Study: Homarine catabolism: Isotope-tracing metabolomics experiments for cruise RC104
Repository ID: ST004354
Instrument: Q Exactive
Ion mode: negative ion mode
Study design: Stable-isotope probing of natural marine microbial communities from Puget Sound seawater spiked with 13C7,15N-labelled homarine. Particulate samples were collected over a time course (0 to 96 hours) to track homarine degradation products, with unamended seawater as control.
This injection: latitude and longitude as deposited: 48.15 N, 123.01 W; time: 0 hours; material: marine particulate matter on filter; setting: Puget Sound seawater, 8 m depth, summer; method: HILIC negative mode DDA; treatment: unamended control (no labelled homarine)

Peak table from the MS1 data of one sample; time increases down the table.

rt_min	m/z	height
14.93	157.051	1.2e5
14.93	131.035	1.2e5
14.98	103.998	7.2e5
14.98	61.115	2.3e5
15.00	93.033	1.2e5
15.09	88.987	1.1e5
15.20	96.968	3.3e5
15.28	214.081	1.2e5
15.35	214.081	1.1e5
15.57	75.993	1.7e5
15.66	214.081	1.2e5
15.85	61.987	9.8e5
15.97	61.995	1.3e6
15.97	61.987	9.5e5
16.12	61.987	1.0e6
16.25	61.001	1.2e5
16.29	214.081	1.6e5
16.36	213.074	2.4e5
16.38	61.987	1.3e6
16.40	61.000	1.5e5
16.51	214.081	1.5e5
16.70	132.056	3.2e5
16.70	145.051	2.3e5
16.70	131.035	1.2e5
16.70	118.040	1.0e5
16.75	116.927	2.4e5
17.00	61.001	1.2e5
17.04	214.081	1.2e5
17.13	145.051	1.7e5
17.20	214.080	1.3e5
17.33	61.987	1.0e6
17.44	61.001	1.1e5
17.59	145.051	1.7e5
17.59	61.001	1.1e5
17.62	61.987	8.8e5
17.62	214.081	1.2e5
17.70	145.051	1.7e5
17.70	61.000	1.1e5
17.81	94.992	2.4e5
17.83	82.028	2.0e5
17.83	145.051	1.7e5
17.83	65.013	1.4e5
17.83	124.050	1.1e5
18.23	61.001	1.0e5
18.40	61.987	9.0e5
18.40	61.000	1.1e5
18.49	214.081	1.4e5
18.51	61.001	1.1e5
18.56	131.035	1.0e5
18.60	214.081	1.2e5
18.71	214.081	1.3e5
18.82	214.081	1.3e5
18.84	82.028	1.7e5
18.84	61.001	1.2e5
18.95	131.035	1.5e5
19.17	214.081	1.4e5
19.17	61.001	1.2e5
19.30	61.000	1.4e5
19.34	214.081	1.4e5
19.37	122.035	1.9e5
19.38	107.043	1.1e5
19.56	61.001	1.2e5
19.61	214.081	1.2e5
19.61	61.001	1.1e5
20.02	61.987	8.7e5
20.02	107.024	1.6e5
20.06	214.081	1.3e5
20.09	61.001	1.3e5
20.15	172.976	1.2e5
20.26	131.035	1.3e5
20.37	214.081	1.1e5
20.39	61.987	7.5e5
20.63	61.987	6.4e5
20.63	214.081	1.1e5
20.74	214.081	1.1e5
20.85	61.001	1.2e5
21.02	61.987	7.6e5
21.06	214.081	1.3e5
21.20	214.080	1.4e5
21.22	61.995	1.8e6
21.22	61.987	8.0e5
21.31	86.023	1.5e5
21.33	61.000	1.1e5
21.35	214.081	1.2e5
21.37	92.024	3.5e5
21.37	65.013	2.3e5
21.37	123.055	1.8e5
21.37	66.008	1.3e5
21.42	61.987	7.3e5
21.44	61.115	9.9e4
21.46	159.067	1.1e5
21.53	61.000	1.3e5
21.55	214.080	1.1e5
21.64	61.000	1.2e5
21.81	61.987	6.5e5
21.83	131.035	2.1e5
21.88	61.001	1.3e5
21.96	61.115	9.9e4
22.01	214.081	1.2e5
22.01	61.001	1.1e5
